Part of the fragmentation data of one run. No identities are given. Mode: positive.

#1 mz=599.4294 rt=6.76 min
idx,MZ,Abund
1,145.0637,179
2,147.0076,92
3,161.0277,178
4,213.0622,102
5,265.1010,294
6,265.1385,463
7,266.1029,101
8,293.1374,999
9,294.1413,214
10,311.1475,582
11,312.1527,94
12,519.2570,602
13,520.2597,92
14,599.4275,125

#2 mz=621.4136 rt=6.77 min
idx,MZ,Abund
1,184.8595,6
2,331.9357,7
3,351.9485,8
4,411.9696,6
5,415.9673,5
6,475.9910,8
7,477.9807,21
8,540.0029,51
9,541.0139,5
10,558.0152,17
11,619.1954,5
12,619.4328,10
13,621.4133,999

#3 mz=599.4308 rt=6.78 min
idx,MZ,Abund
1,145.0636,121
2,147.0439,117
3,161.0260,101
4,237.1055,112
5,239.2151,94
6,247.1258,109
7,265.1027,331
8,265.1378,452
9,283.1472,107
10,293.1351,999
11,294.1395,166
12,311.1478,532
13,312.1485,123
14,519.2600,159

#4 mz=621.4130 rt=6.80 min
idx,MZ,Abund
1,184.8552,7
2,331.9382,6
3,393.9529,8
4,415.9624,9
5,455.9810,11
6,477.9787,17
7,540.0057,54
8,541.0048,8
9,558.0134,17
10,619.4310,7
11,621.4127,999

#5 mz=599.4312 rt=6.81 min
idx,MZ,Abund
1,145.0656,228
2,147.0073,119
3,147.0435,171
4,161.0260,211
5,223.0886,130
6,265.1022,590
7,265.1388,429
8,293.1354,999
9,294.1376,221
10,311.1467,570
11,312.1530,139
12,519.2551,588
13,520.2619,135
14,599.4389,129

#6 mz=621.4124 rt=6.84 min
idx,MZ,Abund
1,104.9473,29
2,293.1337,66
3,311.1455,32
4,393.9575,52
5,413.9645,40
6,415.9664,25
7,475.9853,44
8,477.9832,86
9,512.0958,22
10,537.3994,35
11,540.0058,178
12,558.0148,59
13,619.4303,84
14,621.4138,999

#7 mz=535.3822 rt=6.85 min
idx,MZ,Abund
1,104.9475,26
2,122.0187,30
3,164.0372,32
4,184.8628,48
5,195.0641,27
6,282.2648,70
7,283.2522,26
8,335.1721,22
9,431.2581,21
10,497.2797,32
11,532.3658,21
12,533.3408,20
13,533.4387,22
14,535.3842,999

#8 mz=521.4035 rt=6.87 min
idx,MZ,Abund
1,184.8595,12
2,195.0547,7
3,518.3431,6
4,518.3829,6
5,519.2581,224
6,521.4029,999

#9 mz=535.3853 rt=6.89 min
idx,MZ,Abund
1,160.0425,31
2,186.9645,27
3,195.0587,23
4,211.0640,23
5,282.2623,23
6,497.2633,24
7,532.3990,28
8,533.3458,32
9,535.3855,999

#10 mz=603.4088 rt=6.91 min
idx,MZ,Abund
1,110.0177,29
2,184.8571,33
3,519.2571,196
4,520.2596,93
5,521.4033,999
6,522.4072,364
7,523.4087,61
8,543.3872,367
9,544.3916,133
10,545.3929,29
11,601.3662,20
12,601.4660,40

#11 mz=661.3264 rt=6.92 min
idx,MZ,Abund
1,160.9837,33
2,301.1926,22
3,317.1920,79
4,519.2666,24
5,521.4046,999
6,522.4084,295
7,523.4088,99
8,524.4048,31
9,551.3270,23
10,621.4122,28
11,622.4104,24
12,659.3967,21
13,659.4670,21
14,659.5096,54

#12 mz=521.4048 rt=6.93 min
idx,MZ,Abund
1,104.9498,22
2,134.9657,23
3,160.9876,17
4,184.8571,29
5,357.2617,19
6,519.2577,647
7,519.3532,17
8,521.4034,999

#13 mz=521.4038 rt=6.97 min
idx,MZ,Abund
1,184.8586,104
2,195.0620,21
3,277.1273,24
4,357.2621,32
5,519.2564,999
6,519.3883,30
7,521.4042,815

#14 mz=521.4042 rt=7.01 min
idx,MZ,Abund
1,182.8645,21
2,184.8593,56
3,235.0680,20
4,346.7765,31
5,518.3464,23
6,519.2564,833
7,519.3877,21
8,519.4302,19
9,521.4041,999

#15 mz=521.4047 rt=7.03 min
idx,MZ,Abund
1,134.9668,19
2,160.9856,21
3,184.8586,29
4,185.8586,23
5,186.9648,16
6,195.0611,28
7,196.9631,17
8,266.8736,20
9,463.2564,16
10,519.2577,735
11,519.3906,18
12,521.4035,999

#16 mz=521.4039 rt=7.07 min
idx,MZ,Abund
1,132.9494,24
2,134.9637,26
3,176.9807,24
4,184.8586,141
5,309.1483,20
6,519.2567,999
7,519.3607,24
8,521.4066,402

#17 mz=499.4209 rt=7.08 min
idx,MZ,Abund
1,160.0425,999
2,161.0452,186
3,175.0044,34
4,177.0730,41
5,184.8594,178
6,195.0614,32
7,251.0679,28
8,325.1455,28
9,337.0890,32
10,415.3134,100
11,416.3239,38
12,482.3942,66
13,483.3976,37
14,497.2719,89

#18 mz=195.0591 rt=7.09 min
idx,MZ,Abund
1,68.9923,21
2,83.0118,78
3,108.9969,37
4,110.0281,210
5,123.0026,113
6,138.0286,999
7,139.0318,72
8,195.0590,251

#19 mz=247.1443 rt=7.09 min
idx,MZ,Abund
1,80.8991,75
2,83.0106,67
3,104.9472,135
4,107.0151,78
5,124.0463,999
6,125.0499,60
7,148.0498,218
8,162.9716,72
9,165.0785,54
10,184.8615,234

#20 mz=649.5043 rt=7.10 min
idx,MZ,Abund
1,104.9486,18
2,123.0061,17
3,184.8584,30
4,337.0888,25
5,337.2211,55
6,338.2211,17
7,346.7720,24
8,393.2515,36
9,565.4345,23
10,580.4423,24
11,646.4598,18
12,647.4318,34
13,647.4843,105
14,649.5018,999

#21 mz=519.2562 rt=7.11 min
idx,MZ,Abund
1,104.9471,37
2,160.9800,22
3,175.0060,37
4,182.8654,31
5,184.8597,69
6,185.8616,22
7,205.0589,19
8,277.0823,17
9,293.1260,20
10,337.0926,26
11,516.4438,17
12,517.3865,48
13,519.2574,999

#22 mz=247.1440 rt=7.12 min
idx,MZ,Abund
1,80.8983,48
2,104.9494,83
3,124.0468,999
4,125.0495,64
5,148.0503,308
6,162.9656,56
7,165.0797,62
8,184.8591,173
9,185.8585,93
10,203.0707,51

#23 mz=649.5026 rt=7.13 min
idx,MZ,Abund
1,134.9648,56
2,184.8597,71
3,195.0572,48
4,197.0831,33
5,277.1274,28
6,322.9038,29
7,337.0901,49
8,337.2133,30
9,393.2500,104
10,394.2521,29
11,581.4414,29
12,609.2911,27
13,647.4837,78
14,649.5007,999

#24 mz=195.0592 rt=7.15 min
idx,MZ,Abund
1,83.0114,62
2,108.9973,30
3,110.0283,245
4,123.0025,155
5,138.0286,999
6,139.0316,64
7,195.0591,257

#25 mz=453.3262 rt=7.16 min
idx,MZ,Abund
1,104.9488,59
2,134.9625,38
3,144.0441,32
4,160.9820,34
5,184.8552,32
6,186.9633,50
7,188.0148,169
8,195.0602,24
9,256.2538,19
10,309.1513,20
11,371.2790,22
12,451.2006,24
13,451.2558,18
14,453.3275,999

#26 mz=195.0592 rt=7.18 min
idx,MZ,Abund
1,83.0116,63
2,108.9965,42
3,110.0287,273
4,111.0301,21
5,123.0020,125
6,138.0287,999
7,139.0315,33
8,195.0591,289

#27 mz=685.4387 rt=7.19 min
idx,MZ,Abund
1,100.0663,14
2,120.9482,6
3,134.9628,7
4,184.8591,16
5,186.9706,6
6,195.0727,6
7,284.7987,7
8,346.7766,8
9,365.1787,6
10,519.2516,37
11,520.2658,8
12,644.4707,9
13,683.4228,8
14,685.4379,999

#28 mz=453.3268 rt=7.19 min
idx,MZ,Abund
1,104.9476,26
2,120.9454,16
3,134.9645,29
4,156.9535,8
5,181.0547,14
6,184.8600,22
7,185.8576,9
8,186.9627,12
9,188.0150,120
10,189.0197,31
11,237.1241,9
12,451.2601,11
13,451.3033,10
14,453.3264,999

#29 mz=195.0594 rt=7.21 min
idx,MZ,Abund
1,83.0115,66
2,108.9961,35
3,110.0287,227
4,123.0029,140
5,138.0288,999
6,139.0321,50
7,195.0590,270

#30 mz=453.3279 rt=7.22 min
idx,MZ,Abund
1,104.9494,29
2,107.9249,9
3,120.9480,12
4,156.9531,12
5,184.8606,31
6,186.9638,20
7,187.9658,10
8,188.0146,154
9,189.0209,38
10,191.0372,10
11,205.0173,12
12,315.1716,9
13,451.2217,14
14,453.3283,999

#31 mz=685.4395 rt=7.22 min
idx,MZ,Abund
1,134.9640,8
2,284.7972,6
3,310.2958,5
4,380.2731,6
5,519.2638,33
6,520.2600,6
7,549.4346,13
8,644.4767,8
9,651.4669,11
10,683.4340,7
11,683.5092,6
12,685.4387,999

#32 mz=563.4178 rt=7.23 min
idx,MZ,Abund
1,104.9504,41
2,134.9643,59
3,160.9851,78
4,184.8604,156
5,281.2782,60
6,282.2609,449
7,283.2654,64
8,309.3004,47
9,310.2949,274
10,311.2940,95
11,327.3189,76
12,560.5213,378
13,561.5225,98
14,563.4162,999

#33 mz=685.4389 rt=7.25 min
idx,MZ,Abund
1,160.9838,8
2,176.0355,6
3,184.8587,17
4,463.0715,5
5,519.2599,31
6,520.2822,12
7,549.4401,25
8,550.4495,10
9,597.4473,6
10,651.4642,6
11,683.4156,8
12,683.5317,6
13,685.4395,999

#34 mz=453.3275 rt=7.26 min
idx,MZ,Abund
1,104.9489,65
2,120.9451,45
3,134.9657,39
4,149.0647,23
5,184.8589,96
6,186.9646,41
7,188.0150,229
8,399.0610,32
9,451.2531,35
10,453.3280,999

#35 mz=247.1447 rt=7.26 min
idx,MZ,Abund
1,107.0180,94
2,124.0472,999
3,148.0513,304
4,149.0562,71
5,184.8590,201

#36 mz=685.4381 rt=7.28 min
idx,MZ,Abund
1,156.9530,8
2,160.9859,5
3,184.8587,7
4,519.2546,39
5,520.2591,12
6,549.4341,39
7,550.4437,15
8,597.4424,16
9,683.4419,6
10,685.4373,999

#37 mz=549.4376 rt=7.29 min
idx,MZ,Abund
1,104.9489,19
2,109.0589,12
3,124.0481,17
4,134.9655,16
5,160.9843,14
6,184.8583,56
7,186.9686,18
8,237.0938,12
9,298.3344,19
10,318.9059,18
11,411.0783,16
12,436.3084,14
13,547.3793,22
14,549.4369,999

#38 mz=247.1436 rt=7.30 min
idx,MZ,Abund
1,80.8992,71
2,104.9492,59
3,124.0460,999
4,125.0507,152
5,148.0503,222
6,149.0551,86
7,162.9671,55
8,165.0801,210
9,184.8595,114
10,189.0813,71

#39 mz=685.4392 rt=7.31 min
idx,MZ,Abund
1,124.0348,5
2,160.9845,6
3,519.2579,27
4,520.2634,9
5,549.4308,14
6,550.4490,7
7,597.4468,11
8,598.4482,6
9,683.5676,6
10,685.4396,999

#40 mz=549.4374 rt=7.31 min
idx,MZ,Abund
1,134.9646,115
2,160.9857,46
3,184.8579,181
4,185.8622,46
5,195.0563,54
6,251.1072,45
7,299.3371,46
8,346.7740,54
9,546.4005,95
10,547.3688,102
11,547.4304,71
12,549.4351,999

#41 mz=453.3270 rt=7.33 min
idx,MZ,Abund
1,104.9480,66
2,123.0059,23
3,134.9666,27
4,160.9822,22
5,175.0042,33
6,176.0349,27
7,184.8569,54
8,186.9653,34
9,187.0076,59
10,188.0148,161
11,189.0186,24
12,195.0677,32
13,451.2248,28
14,453.3290,999

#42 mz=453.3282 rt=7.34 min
idx,MZ,Abund
1,104.9493,32
2,132.9485,27
3,153.0148,24
4,173.0746,21
5,181.0521,24
6,184.8572,55
7,186.9666,34
8,188.0156,118
9,189.0164,30
10,193.0551,22
11,371.1513,22
12,451.2220,33
13,453.3268,999

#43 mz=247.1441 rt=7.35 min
idx,MZ,Abund
1,104.9492,47
2,124.0471,999
3,125.0490,54
4,148.0523,196
5,162.9640,47
6,184.8604,102

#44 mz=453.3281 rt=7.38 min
idx,MZ,Abund
1,104.9482,110
2,123.0028,46
3,134.9637,96
4,175.0175,40
5,184.8583,59
6,188.0144,150
7,189.0233,52
8,451.2207,43
9,453.3256,999

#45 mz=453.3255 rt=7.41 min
idx,MZ,Abund
1,104.9483,91
2,134.9657,37
3,156.9520,51
4,186.9650,67
5,187.0071,103
6,188.0140,159
7,195.0653,35
8,235.1095,39
9,325.1597,37
10,366.2039,39
11,451.1760,41
12,451.2188,41
13,451.2622,41
14,453.3267,999

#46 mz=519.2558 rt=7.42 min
idx,MZ,Abund
1,104.9495,61
2,160.9850,40
3,184.8591,23
4,186.9658,31
5,237.0874,21
6,268.9833,28
7,517.3816,35
8,519.2578,999

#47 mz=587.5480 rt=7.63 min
idx,MZ,Abund
1,123.0024,6
2,156.9528,10
3,160.9870,6
4,184.8555,9
5,186.9632,7
6,193.0603,6
7,309.1529,10
8,355.9098,6
9,519.2605,11
10,529.4153,7
11,580.9273,8
12,584.3112,7
13,585.5371,20
14,587.5483,999

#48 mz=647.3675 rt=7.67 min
idx,MZ,Abund
1,134.9638,25
2,160.9898,19
3,184.8623,21
4,186.9662,29
5,211.0596,19
6,295.1343,19
7,337.0948,38
8,644.4535,34
9,645.3464,20
10,645.5453,29
11,647.3677,999

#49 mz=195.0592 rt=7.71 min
idx,MZ,Abund
1,68.9928,34
2,83.0099,58
3,96.0349,22
4,108.9987,64
5,110.0283,239
6,123.0025,219
7,138.0286,999
8,139.0312,39
9,154.0229,21
10,195.0592,307

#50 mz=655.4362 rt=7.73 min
idx,MZ,Abund
1,122.9997,58
2,181.0489,68
3,235.1032,60
4,445.2641,156
5,460.2891,734
6,461.3012,107
7,495.2565,68
8,513.2662,70
9,625.3918,64
10,652.5301,87
11,653.4908,115
12,653.5524,101
13,655.4364,999

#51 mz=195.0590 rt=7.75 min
idx,MZ,Abund
1,80.9952,22
2,83.0119,82
3,107.0276,28
4,108.9952,21
5,110.0279,215
6,111.0306,28
7,123.0026,132
8,138.0282,999
9,139.0303,80
10,195.0587,327

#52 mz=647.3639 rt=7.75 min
idx,MZ,Abund
1,123.0036,24
2,329.1423,22
3,337.0927,29
4,608.4193,113
5,609.4180,22
6,644.4892,42
7,645.4496,21
8,645.5106,23
9,647.3646,999

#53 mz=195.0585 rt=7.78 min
idx,MZ,Abund
1,83.0101,54
2,108.9954,23
3,110.0282,200
4,123.0008,95
5,138.0286,999
6,139.0302,70
7,195.0574,222

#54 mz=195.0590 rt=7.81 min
idx,MZ,Abund
1,83.0112,64
2,108.0359,23
3,110.0290,189
4,123.0022,105
5,138.0289,999
6,139.0324,59
7,195.0587,201

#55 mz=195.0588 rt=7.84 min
idx,MZ,Abund
1,68.9925,28
2,80.9948,21
3,83.0101,23
4,108.9991,48
5,110.0280,253
6,111.0308,29
7,123.0051,79
8,138.0282,999
9,139.0305,70
10,195.0591,340

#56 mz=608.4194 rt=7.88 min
idx,MZ,Abund
1,104.9525,24
2,209.0529,17
3,299.2874,17
4,310.2998,26
5,605.3158,17
6,605.3728,16
7,605.4112,21
8,608.4194,999

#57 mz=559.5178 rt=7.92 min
idx,MZ,Abund
1,104.9500,44
2,134.9651,73
3,160.9842,40
4,175.0125,38
5,186.9662,48
6,193.0562,42
7,239.1029,43
8,425.3121,42
9,497.2802,43
10,557.4995,93
11,559.5146,999

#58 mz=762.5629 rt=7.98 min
idx,MZ,Abund
1,98.0512,464
2,100.0669,999
3,101.0685,75
4,102.0837,83
5,160.9846,50
6,176.9835,49
7,237.0769,55
8,295.1360,43
9,497.2709,99
10,519.2532,77
11,685.4359,415
12,686.4376,66
13,759.3965,50

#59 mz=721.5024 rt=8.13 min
idx,MZ,Abund
1,104.9483,43
2,325.1973,48
3,639.4981,405
4,640.5016,115
5,641.4926,29
6,685.4377,999
7,686.4435,119

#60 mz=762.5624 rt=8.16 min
idx,MZ,Abund
1,95.9986,28
2,97.0302,23
3,98.0512,293
4,100.0669,999
5,101.0692,41
6,102.0830,78
7,519.2609,35
8,685.4380,328
9,686.4396,60

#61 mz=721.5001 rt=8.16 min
idx,MZ,Abund
1,325.1962,24
2,639.4947,190
3,640.4999,85
4,685.4369,999
5,686.4387,136

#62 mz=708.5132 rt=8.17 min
idx,MZ,Abund
1,439.1917,110
2,495.2590,565
3,496.2637,181
4,551.3244,999
5,552.3285,317
6,607.3920,899
7,608.3941,399
8,609.4043,110
9,639.5019,129
10,640.4965,56
11,663.4510,682
12,664.4570,298
13,665.4546,110
14,705.5311,43

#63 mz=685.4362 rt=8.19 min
idx,MZ,Abund
1,685.4362,999

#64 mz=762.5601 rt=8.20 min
idx,MZ,Abund
1,95.9962,21
2,97.0304,21
3,98.0500,341
4,99.0533,24
5,100.0666,999
6,101.0713,80
7,102.0830,72
8,608.4014,21
9,685.4366,487
10,686.4380,107

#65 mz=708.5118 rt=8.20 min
idx,MZ,Abund
1,439.1946,92
2,495.2592,698
3,496.2624,173
4,497.2726,50
5,551.3252,952
6,552.3275,350
7,553.3295,63
8,607.3898,999
9,608.3901,466
10,609.3996,107
11,639.5004,43
12,663.4536,702
13,664.4568,353
14,665.4600,100

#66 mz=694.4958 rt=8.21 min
idx,MZ,Abund
1,439.1960,104
2,440.1909,33
3,495.2584,731
4,496.2622,181
5,551.3260,813
6,552.3270,273
7,553.3342,96
8,607.3890,999
9,608.3902,352
10,609.3940,50
11,639.4878,27
12,663.4527,709
13,664.4571,310
14,665.4608,75

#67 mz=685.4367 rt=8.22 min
idx,MZ,Abund
1,685.4369,999

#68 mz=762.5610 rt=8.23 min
idx,MZ,Abund
1,95.9976,50
2,98.0508,293
3,99.0530,26
4,100.0668,999
5,101.0701,72
6,102.0819,37
7,685.4365,513
8,686.4391,105

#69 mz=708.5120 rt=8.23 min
idx,MZ,Abund
1,439.1932,114
2,440.2000,44
3,495.2596,879
4,496.2636,295
5,551.3257,999
6,552.3287,397
7,553.3312,62
8,607.3871,992
9,608.3926,458
10,609.3968,115
11,639.4959,44
12,663.4556,891
13,664.4572,360
14,665.4628,110

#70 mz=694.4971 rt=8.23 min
idx,MZ,Abund
1,439.1959,133
2,440.1954,30
3,495.2598,823
4,496.2629,218
5,497.2589,39
6,551.3244,999
7,552.3306,367
8,553.3318,83
9,607.3892,834
10,608.3911,445
11,609.3972,86
12,663.4531,733
13,664.4573,368
14,665.4622,63

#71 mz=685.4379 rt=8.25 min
idx,MZ,Abund
1,685.4379,999

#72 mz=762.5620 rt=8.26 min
idx,MZ,Abund
1,95.9985,51
2,98.0509,266
3,99.0527,30
4,100.0671,999
5,101.0700,75
6,102.0817,32
7,685.4368,503
8,686.4401,112

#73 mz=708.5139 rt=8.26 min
idx,MZ,Abund
1,439.1930,127
2,495.2596,681
3,496.2651,242
4,497.2651,26
5,551.3251,958
6,552.3292,315
7,553.3309,54
8,607.3904,999
9,608.3932,409
10,609.3976,86
11,663.4554,773
12,664.4594,376
13,665.4647,125
14,708.5161,39

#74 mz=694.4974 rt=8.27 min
idx,MZ,Abund
1,439.1940,120
2,440.1967,46
3,495.2603,736
4,496.2656,201
5,497.2693,48
6,551.3264,922
7,552.3296,356
8,553.3301,56
9,607.3911,999
10,608.3929,448
11,609.3994,77
12,663.4548,620
13,664.4583,342
14,665.4586,76

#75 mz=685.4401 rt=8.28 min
idx,MZ,Abund
1,685.4399,999

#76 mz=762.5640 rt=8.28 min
idx,MZ,Abund
1,95.9985,52
2,97.0296,28
3,98.0510,346
4,100.0674,999
5,101.0711,80
6,102.0830,53
7,685.4390,483
8,686.4429,104

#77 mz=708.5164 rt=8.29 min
idx,MZ,Abund
1,439.1962,102
2,440.2005,44
3,495.2622,662
4,496.2665,235
5,497.2665,47
6,551.3264,942
7,552.3305,284
8,553.3372,64
9,607.3915,999
10,608.3972,448
11,609.4016,67
12,663.4583,709
13,664.4604,415
14,665.4617,74

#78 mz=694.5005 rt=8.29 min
idx,MZ,Abund
1,439.1979,117
2,440.2006,30
3,495.2614,864
4,496.2654,241
5,497.2731,39
6,551.3274,869
7,552.3303,327
8,553.3327,57
9,607.3916,999
10,608.3959,393
11,609.3962,95
12,663.4568,753
13,664.4613,332
14,665.4653,72

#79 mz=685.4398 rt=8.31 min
idx,MZ,Abund
1,685.4396,999

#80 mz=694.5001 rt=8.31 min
idx,MZ,Abund
1,439.1965,162
2,440.1979,23
3,495.2615,789
4,496.2642,283
5,497.2695,50
6,551.3273,999
7,552.3304,359
8,553.3395,73
9,607.3909,875
10,608.3944,449
11,609.3979,92
12,663.4558,685
13,664.4586,259
14,665.4673,92

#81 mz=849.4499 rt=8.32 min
idx,MZ,Abund
1,104.9489,51
2,184.1394,28
3,186.1190,22
4,186.9665,38
5,685.4394,999
6,686.4418,417
7,687.4457,114
8,688.4508,25

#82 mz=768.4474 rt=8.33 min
idx,MZ,Abund
1,100.0675,20
2,110.0178,117
3,685.4392,999
4,686.4418,385
5,687.4476,93

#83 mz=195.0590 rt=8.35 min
idx,MZ,Abund
1,71.9304,36
2,83.0114,50
3,108.9967,24
4,110.0278,248
5,111.0316,38
6,123.0028,121
7,138.0282,999
8,139.0323,38
9,193.1421,26
10,195.0582,278

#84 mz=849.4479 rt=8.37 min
idx,MZ,Abund
1,104.9486,44
2,186.9663,44
3,685.4368,999
4,686.4413,442
5,687.4443,115

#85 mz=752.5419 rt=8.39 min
idx,MZ,Abund
1,86.0487,240
2,87.0472,48
3,88.0639,195
4,89.0689,47
5,90.0439,999
6,91.0480,75
7,95.9981,196
8,495.2581,73
9,551.3241,115
10,607.3948,93
11,663.4545,61
12,685.4390,524
13,686.4365,269
14,687.4471,68

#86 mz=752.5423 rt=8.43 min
idx,MZ,Abund
1,86.0481,209
2,87.0509,44
3,88.0636,122
4,90.0441,999
5,94.0197,52
6,95.9979,125
7,495.2602,47
8,551.3270,104
9,607.3962,69
10,615.4886,48
11,663.4515,61
12,685.4357,410
13,686.4395,260
14,687.4489,37

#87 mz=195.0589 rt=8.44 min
idx,MZ,Abund
1,83.0115,43
2,107.0289,23
3,108.9951,55
4,109.9967,27
5,110.0298,184
6,123.0014,124
7,135.0535,25
8,138.0289,999
9,139.0381,25
10,195.0590,342

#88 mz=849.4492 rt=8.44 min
idx,MZ,Abund
1,104.9481,29
2,184.1401,23
3,186.1187,22
4,186.9649,34
5,685.4379,999
6,686.4400,396
7,687.4470,111

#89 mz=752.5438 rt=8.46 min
idx,MZ,Abund
1,86.0481,408
2,88.0643,269
3,90.0442,999
4,91.0471,72
5,94.0185,89
6,95.9983,150
7,160.9855,73
8,551.3240,81
9,607.3912,80
10,615.5024,122
11,663.4608,81
12,685.4385,667
13,686.4415,310
14,687.4396,114

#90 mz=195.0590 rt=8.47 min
idx,MZ,Abund
1,83.0110,111
2,108.9970,73
3,110.0291,282
4,111.0316,33
5,123.0020,138
6,138.0289,999
7,139.0309,56
8,195.0607,437

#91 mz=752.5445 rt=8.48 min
idx,MZ,Abund
1,86.0489,306
2,88.0640,370
3,90.0439,999
4,91.0464,85
5,95.9973,164
6,156.9530,67
7,551.3259,89
8,552.3235,66
9,607.3856,79
10,615.4987,97
11,663.4543,60
12,685.4396,551
13,686.4357,197
14,687.4497,60

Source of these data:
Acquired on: impact HD
Run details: run type: medium control; material: ground coffee culture extract; time: day 2; extract: 50% methanol in water
Dataset: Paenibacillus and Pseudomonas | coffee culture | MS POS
